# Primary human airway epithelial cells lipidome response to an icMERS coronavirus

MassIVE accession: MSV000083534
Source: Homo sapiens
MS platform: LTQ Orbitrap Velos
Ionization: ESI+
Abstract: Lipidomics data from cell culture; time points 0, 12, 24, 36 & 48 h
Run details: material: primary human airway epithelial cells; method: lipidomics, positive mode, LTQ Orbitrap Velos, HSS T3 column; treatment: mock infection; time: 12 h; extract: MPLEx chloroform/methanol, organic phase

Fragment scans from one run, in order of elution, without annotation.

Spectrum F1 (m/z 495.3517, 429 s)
170.165 68
307.141 100
325.062 66
375.427 84
381.381 70
387.220 90
390.243 131
407.342 85
408.314 999
421.155 112
435.066 553
436.000 97
437.257 253
438.273 67
439.385 73
444.153 67
448.442 77
450.518 84
452.075 71
459.281 119
477.302 982
478.294 307

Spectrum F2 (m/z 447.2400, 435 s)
171.194 136
181.079 88
241.196 36
289.103 656
297.207 34
311.235 38
327.191 48
331.231 35
343.134 39
345.236 67
349.293 43
360.269 98
370.277 65
371.232 40
387.289 186
388.241 203
389.249 82
402.334 221
411.294 88
429.196 399
430.245 189
431.164 999

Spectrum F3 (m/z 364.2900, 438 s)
88.088 999
99.101 28
123.137 17
149.908 19
157.064 15
169.140 17
183.118 15
248.119 42
266.237 19
277.223 61
280.232 64
304.187 40
305.286 14
306.298 16
311.775 15
318.233 41
319.192 88
320.139 14
329.218 16
336.275 61
346.232 168
347.216 115

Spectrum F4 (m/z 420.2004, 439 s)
157.098 102
254.242 37
276.288 35
283.154 172
292.238 247
313.375 34
318.252 55
336.124 94
360.260 129
361.173 63
367.255 34
369.306 36
374.376 121
375.304 67
378.159 34
379.032 38
384.739 49
385.361 86
388.262 183
389.296 191
402.282 471
403.223 999

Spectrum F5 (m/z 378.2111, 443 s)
85.031 61
98.985 144
101.047 84
111.122 177
113.036 110
114.981 208
137.140 51
141.093 112
142.098 56
157.167 63
231.226 73
239.286 56
248.216 104
277.237 105
294.237 84
301.286 62
318.145 66
320.157 73
332.277 102
334.109 54
360.281 770
361.211 999

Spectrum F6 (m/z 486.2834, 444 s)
100.039 103
105.131 22
127.080 14
263.069 15
267.108 40
281.080 52
369.191 41
385.213 20
387.184 999
388.153 14
401.261 16
411.257 11
412.349 21
423.188 12
426.068 36
427.158 12
428.333 40
443.026 12
451.397 34
468.201 70
469.306 108
477.759 13

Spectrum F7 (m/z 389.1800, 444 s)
105.070 620
106.073 303
333.191 999

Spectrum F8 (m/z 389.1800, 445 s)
97.063 38
105.028 999
106.066 569
107.038 127
119.078 56
127.048 153
127.992 103
129.093 46
234.101 57
246.034 39
263.181 42
264.112 101
265.092 214
266.155 59
267.116 80
281.168 93
282.118 268
283.082 438
329.292 40
333.231 735
371.265 239
372.276 85

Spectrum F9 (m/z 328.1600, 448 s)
108.114 51
154.148 124
177.157 65
212.218 78
226.272 51
228.092 75
230.159 149
235.817 62
244.188 62
245.234 79
246.205 62
252.138 92
254.101 120
269.154 110
272.210 59
282.239 69
283.164 119
286.298 76
287.186 58
293.231 96
310.187 615
311.179 999

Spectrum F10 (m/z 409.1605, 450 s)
237.175 42
255.072 51
275.237 49
277.274 47
292.275 104
293.299 97
307.235 52
308.312 999
309.227 489
321.256 64
335.282 77
347.423 54
349.288 83
350.267 72
351.307 111
363.276 57
364.208 71
367.320 59
373.391 44
390.335 442
391.323 866
392.336 200

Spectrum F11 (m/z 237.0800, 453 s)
109.101 29
111.080 18
113.060 29
114.063 24
116.968 554
121.101 28
134.978 81
135.117 16
137.096 24
149.059 34
151.111 36
152.989 22
161.132 31
175.148 29
177.127 34
177.163 76
179.143 55
195.036 999
201.163 29
219.137 47
219.174 153
237.083 128

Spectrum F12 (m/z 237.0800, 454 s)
109.120 50
113.085 176
114.099 112
115.090 38
123.159 24
149.087 39
151.190 24
153.185 22
161.175 30
163.127 35
175.194 45
177.170 163
179.136 85
181.144 46
191.188 72
193.203 34
195.012 779
201.185 41
209.258 25
218.203 28
219.159 999
219.827 85

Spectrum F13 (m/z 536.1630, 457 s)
149.044 462
167.055 192
221.084 96
223.063 94
225.042 37
239.094 59
281.050 559
283.029 15
297.082 15
299.061 999
326.964 28
341.016 76
344.975 208
355.069 21
359.027 147
415.035 454
503.106 32

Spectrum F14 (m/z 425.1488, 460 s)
179.134 78
267.254 94
277.215 116
281.144 79
289.161 758
295.257 183
307.285 92
309.369 171
323.214 425
324.194 248
325.264 82
337.316 100
351.280 212
365.129 285
367.330 120
379.418 88
380.406 137
381.253 238
389.355 159
406.284 104
407.332 999
408.425 269

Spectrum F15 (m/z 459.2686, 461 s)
140.038 163
211.156 67
253.232 93
267.253 122
297.332 68
329.181 141
339.241 147
361.310 96
371.279 152
374.191 116
375.227 84
385.407 169
387.091 200
399.120 224
399.970 126
400.820 95
403.317 124
414.332 126
415.241 181
427.496 98
441.223 999
442.326 381

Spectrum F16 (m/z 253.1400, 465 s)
113.134 30
138.110 184
139.162 74
140.167 44
149.059 125
153.119 57
164.149 64
165.216 42
167.171 35
175.097 60
177.193 32
180.204 97
193.205 77
195.095 93
196.187 272
197.095 50
206.258 46
211.202 73
217.260 112
219.193 182
235.221 999
236.204 252

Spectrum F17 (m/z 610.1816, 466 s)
149.044 153
167.055 56
221.084 268
225.042 27
239.094 163
266.998 12
268.978 14
281.050 115
285.009 297
299.061 215
344.975 56
355.069 999
359.028 12
373.079 22
400.984 97
415.035 97
418.994 72
489.053 20

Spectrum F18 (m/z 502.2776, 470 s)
116.015 999
116.845 17
140.116 110
323.160 17
348.287 39
363.269 163
382.078 42
383.215 26
387.222 122
389.286 164
390.248 19
401.416 29
425.257 36
439.399 20
442.241 103
443.137 83
444.378 39
455.112 17
467.357 17
484.322 194
485.357 171
487.447 21

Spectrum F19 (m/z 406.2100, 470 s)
104.098 16
106.908 20
121.123 16
123.079 17
125.080 17
128.954 26
182.871 17
208.990 21
212.117 53
220.107 33
221.128 89
222.125 24
238.153 36
258.143 18
279.151 14
282.057 14
304.165 290
306.181 125
322.212 999
343.782 15
363.300 16
388.258 856

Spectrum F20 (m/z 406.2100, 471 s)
304.205 189
305.174 13
306.220 46
321.132 11
322.318 48
346.273 16
347.206 10
361.338 11
362.361 21
371.316 28
388.317 999
389.250 517
390.173 13

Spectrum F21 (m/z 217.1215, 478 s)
105.104 20
110.994 52
129.039 22
147.139 30
148.993 22
155.099 135
156.162 69
157.121 333
158.013 261
159.173 106
161.173 41
171.124 26
173.146 204
175.117 129
175.997 342
182.181 19
185.148 67
189.161 341
198.222 89
199.156 999
200.068 77
202.955 21

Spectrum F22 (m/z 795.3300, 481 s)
395.008 314
467.137 431
513.749 245
579.364 506
611.000 355
665.461 854
671.404 214
673.716 358
677.210 330
679.380 246
680.304 239
683.863 433
691.529 399
697.877 393
708.113 216
710.242 553
715.313 275
735.236 571
737.329 999
738.289 284
766.557 476
777.344 686

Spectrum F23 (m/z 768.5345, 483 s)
198.095 203
335.342 141
366.408 92
415.354 74
483.450 27
591.300 190
623.169 116
627.027 222
650.346 43
680.432 150
691.647 191
707.257 96
708.473 218
710.752 205
711.438 88
732.209 81
733.547 53
734.182 139
739.284 53
749.148 181
751.406 999

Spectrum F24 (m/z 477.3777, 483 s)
102.116 999
376.301 529
377.303 296
378.288 63
419.367 13
459.448 13
460.304 12

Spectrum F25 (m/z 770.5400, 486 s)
417.370 162
443.301 138
574.382 269
588.058 157
589.961 139
596.049 131
629.709 205
631.114 181
648.670 138
655.268 167
663.700 185
666.516 174
672.576 164
682.229 194
684.980 260
695.424 302
710.141 400
726.529 256
741.410 312
752.464 999
753.502 625
770.537 533

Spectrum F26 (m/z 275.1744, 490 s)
137.130 17
149.160 19
153.139 18
205.148 13
215.230 21
217.160 56
218.138 126
219.165 999
229.192 25
231.066 28
233.145 17
247.299 27
257.267 172

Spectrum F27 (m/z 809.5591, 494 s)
371.381 124
390.120 81
408.116 134
412.170 303
432.262 189
433.315 121
434.340 999
529.531 90
623.265 81
643.654 103
663.354 77
664.392 83
679.576 165
699.896 80
711.688 71
724.316 77
735.747 110
747.751 82
749.604 165
791.430 168
792.392 163
798.661 120

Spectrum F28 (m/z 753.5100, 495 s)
106.910 40
162.795 43
168.155 42
266.792 39
276.180 42
302.185 58
320.288 52
320.788 46
376.259 528
377.262 999
378.265 607
599.214 42
650.329 44

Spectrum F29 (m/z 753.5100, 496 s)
376.307 599
377.303 999
378.315 657
735.396 15

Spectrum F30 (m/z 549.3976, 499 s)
156.125 119
174.119 224
376.304 577
377.142 14
531.440 999
532.149 38

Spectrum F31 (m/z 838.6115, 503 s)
207.950 392
463.453 214
492.317 242
556.649 978
592.087 164
631.598 537
644.143 153
653.746 999
654.963 241
677.385 289
740.743 199
742.558 214
751.602 840
763.572 226
793.492 193
794.907 274
795.809 178
798.569 333
800.151 282
802.444 172
817.050 361
820.510 348

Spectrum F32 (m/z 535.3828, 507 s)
142.122 999
160.133 670
376.258 138

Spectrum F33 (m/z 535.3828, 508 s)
142.042 70
160.039 130
376.293 807
377.187 19
516.547 25
517.429 999
518.173 36

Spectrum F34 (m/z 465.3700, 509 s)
191.143 21
333.318 16
335.155 25
350.311 40
353.287 13
376.311 586
377.339 999
378.312 824
379.177 63
393.287 20
402.725 46
405.161 87
407.331 38
419.251 17
421.096 58
433.332 21
435.249 25
446.736 29
447.373 159
448.169 36
458.779 14
465.365 106

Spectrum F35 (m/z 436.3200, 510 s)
349.331 12
376.270 217
377.263 999
378.322 111
385.362 11
404.345 11
418.237 61
419.214 16

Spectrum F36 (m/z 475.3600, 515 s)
100.112 601
376.259 999
475.363 201

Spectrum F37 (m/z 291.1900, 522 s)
123.140 34
149.094 164
165.209 39
179.137 31
189.189 53
209.158 999
213.198 36
217.247 55
218.205 86
219.144 29
227.839 28
231.204 163
233.199 34
235.155 34
245.219 60
247.215 45
250.056 33
255.307 53
263.295 53
273.223 641
274.214 578
275.168 58

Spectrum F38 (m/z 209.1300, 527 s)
57.042 679
85.119 81
108.114 33
109.134 40
125.028 237
126.032 808
133.174 41
135.174 55
137.132 50
139.121 64
149.126 139
150.136 22
151.087 165
152.188 113
153.079 200
163.189 97
165.144 67
167.113 182
190.198 71
191.093 999
192.195 104
193.046 24

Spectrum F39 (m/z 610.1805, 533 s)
149.044 164
167.055 61
221.084 250
225.042 27
239.094 151
268.977 15
281.050 125
285.009 305
299.060 215
344.975 50
355.069 999
359.028 11
373.078 17
400.983 91
415.035 96
418.994 89
489.055 23

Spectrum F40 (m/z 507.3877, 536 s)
132.054 915
221.220 75
277.187 77
294.810 91
335.283 98
375.245 118
387.266 110
395.414 477
407.390 138
420.354 76
423.211 83
444.139 105
447.377 342
448.884 194
449.491 158
462.463 104
464.953 132
469.289 80
471.348 167
475.576 233
489.292 999
490.344 122

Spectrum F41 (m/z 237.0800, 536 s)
116.968 903
119.049 16
121.101 11
134.978 113
149.059 15
152.989 32
163.148 13
179.143 14
195.036 999
209.081 24
218.126 15
219.125 11
219.142 11
219.174 19
237.083 47

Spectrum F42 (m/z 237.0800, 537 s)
103.143 25
119.089 28
123.131 13
124.163 12
135.142 20
139.146 17
140.108 38
153.132 16
154.200 20
161.203 28
163.169 19
177.165 49
179.108 65
180.178 57
181.107 30
191.195 40
195.051 999
195.783 50
201.229 27
218.191 105
219.212 405
220.118 20

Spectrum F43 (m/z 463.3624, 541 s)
361.320 38
375.447 13
376.335 999
377.277 30
378.225 23
387.354 11
403.229 36
405.285 37
407.259 16
419.804 15
445.331 111
446.180 306

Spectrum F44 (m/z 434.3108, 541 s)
106.913 53
270.044 52
295.323 56
299.241 53
303.230 48
310.094 59
326.361 60
371.897 48
376.257 999
381.313 199
416.359 107
421.429 57
434.316 342

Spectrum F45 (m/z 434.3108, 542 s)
99.057 58
123.127 48
304.181 40
322.987 37
334.855 182
343.385 33
346.217 33
349.235 36
363.333 71
371.230 32
374.220 140
376.271 999
377.226 93
381.411 506
389.239 77
392.153 35
393.172 51
398.339 67
399.384 144
402.297 36
416.313 539
417.321 289

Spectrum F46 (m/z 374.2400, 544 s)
157.169 116
209.039 94
240.913 106
255.207 97
260.256 149
277.320 95
286.217 88
289.146 116
290.225 152
300.371 117
303.124 87
316.138 147
318.266 138
328.211 137
329.240 179
330.233 96
332.755 86
338.200 112
339.262 199
345.196 185
356.332 935
357.191 999

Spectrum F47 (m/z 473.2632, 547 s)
283.216 86
337.301 92
339.228 96
343.171 95
353.267 92
369.330 101
374.284 428
375.266 106
376.392 92
384.034 155
388.178 92
397.266 205
413.164 732
415.332 282
428.937 298
431.317 92
436.994 156
441.256 125
454.387 459
455.336 999
456.225 774
464.196 109

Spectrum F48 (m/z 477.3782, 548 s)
102.103 999
337.375 13
364.406 22
376.337 621
377.358 168
378.433 83
379.391 21
390.410 49
391.232 13
403.382 13
417.063 56
418.377 28
419.255 32
431.459 17
433.182 42
434.051 15
434.936 14
439.444 89
441.300 24
445.701 20
459.292 155
460.315 78

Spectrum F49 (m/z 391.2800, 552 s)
113.094 288
149.044 999
149.870 40
167.045 342
259.196 36
261.096 251
279.175 938
289.274 54
306.052 31
307.313 62
309.260 40
316.328 31
331.234 112
332.136 31
333.324 63
347.299 36
349.183 55
356.317 37
363.241 30
372.657 79
373.314 594
374.241 120

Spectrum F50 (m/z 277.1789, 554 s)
93.070 153
95.085 69
109.101 858
113.096 35
121.028 56
135.080 162
137.096 233
149.023 98
149.059 999
155.106 59
189.127 158
201.127 51
203.070 53
215.142 217
217.158 355
219.137 39
221.116 256
249.220 72
259.132 42
259.168 262
259.204 38
277.177 615

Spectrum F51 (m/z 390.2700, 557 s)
208.149 54
209.207 57
278.038 63
292.283 71
293.176 133
302.185 65
305.112 123
306.217 514
307.197 272
308.222 243
316.239 162
327.095 61
330.083 151
332.269 53
346.307 68
348.380 89
354.172 71
355.275 67
360.253 66
362.336 57
372.253 999
373.249 477

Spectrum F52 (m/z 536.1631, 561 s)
149.044 716
150.043 162
167.055 266
168.055 68
221.083 110
222.084 78
223.063 115
224.063 77
239.094 74
281.050 529
282.050 537
299.061 933
300.061 999
342.018 86
344.975 171
345.976 265
359.028 111
360.028 230
415.034 197
416.036 650
419.851 57
478.864 63

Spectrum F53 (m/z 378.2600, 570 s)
101.110 57
111.118 56
123.149 117
248.183 157
266.223 57
292.227 73
293.362 93
294.265 355
303.237 138
304.348 68
308.253 329
318.218 106
319.103 80
332.372 60
333.767 99
337.279 51
342.078 54
346.236 68
350.278 61
359.327 182
360.305 999
361.230 207

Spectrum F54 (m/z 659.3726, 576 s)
339.223 102
393.144 195
469.433 105
472.745 130
516.346 122
520.503 269
539.503 320
543.133 120
546.170 156
547.603 999
562.386 118
587.333 116
599.236 394
601.571 195
602.492 114
604.710 106
615.402 313
623.053 131
627.387 208
629.169 209
641.527 713
642.507 244

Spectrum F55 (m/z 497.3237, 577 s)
142.052 72
295.272 101
327.119 75
367.232 237
381.282 72
399.180 96
409.244 74
410.334 821
411.158 130
423.283 119
434.230 80
437.142 536
438.038 109
439.229 472
440.333 91
452.783 225
453.420 126
454.190 139
461.380 120
462.172 72
479.284 999
480.363 207

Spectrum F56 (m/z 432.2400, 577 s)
92.055 127
97.064 171
98.984 999
100.114 122
105.070 507
121.064 169
123.039 140
133.085 546
160.803 129
177.110 149
177.807 120
180.195 123
212.156 123
220.022 127
399.225 151
414.080 248
414.266 125

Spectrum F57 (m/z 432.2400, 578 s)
283.141 29
300.249 25
321.060 100
322.971 92
330.266 24
342.197 43
343.065 71
344.159 130
347.156 45
348.285 26
369.322 63
370.013 35
372.402 59
374.245 70
376.291 27
386.289 39
387.258 174
388.205 32
396.486 89
414.359 285
415.299 999
424.264 43

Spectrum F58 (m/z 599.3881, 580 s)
138.171 63
210.147 247
216.190 128
224.242 284
225.111 47
298.204 999
302.273 77
383.331 51
385.309 912
386.248 67
416.386 345
426.437 48
467.446 236
512.584 50
527.877 65
538.697 67
539.381 79
555.028 120
556.153 64
581.525 316
582.432 57
591.052 47

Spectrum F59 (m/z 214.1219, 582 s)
72.030 44
85.101 35
112.103 34
114.120 49
128.151 208
139.182 224
141.023 28
153.133 691
156.095 146
157.902 757
161.104 49
167.052 32
168.154 75
170.216 72
172.209 101
172.937 52
178.165 92
179.119 110
183.220 45
186.194 108
196.213 999
197.226 305

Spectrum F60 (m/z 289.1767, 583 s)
95.002 27
121.073 30
135.159 41
149.106 54
163.143 46
165.107 55
167.142 35
191.009 26
201.192 41
215.138 85
219.225 35
229.044 170
229.988 26
231.228 78
233.205 28
245.284 69
247.283 86
253.298 70
261.252 175
270.207 27
271.209 999
272.184 146

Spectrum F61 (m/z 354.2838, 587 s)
103.095 999
119.128 11
175.109 688
175.783 13
252.226 11
269.139 26
270.185 55
294.214 19
308.204 10
309.170 10
318.319 18
336.265 134
337.252 396

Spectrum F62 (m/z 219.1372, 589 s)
89.101 48
107.145 49
113.060 21
119.093 98
121.940 17
123.074 25
135.030 127
149.112 285
153.192 18
159.048 375
160.052 111
161.087 236
162.070 27
163.176 233
173.102 60
175.089 67
177.069 186
177.908 310
191.206 141
192.200 23
201.082 999
202.217 143

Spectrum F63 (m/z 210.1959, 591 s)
110.100 11
113.121 33
123.956 25
138.098 999
138.879 15
149.188 14
153.077 192
154.050 18
175.149 35
192.132 211
193.105 28
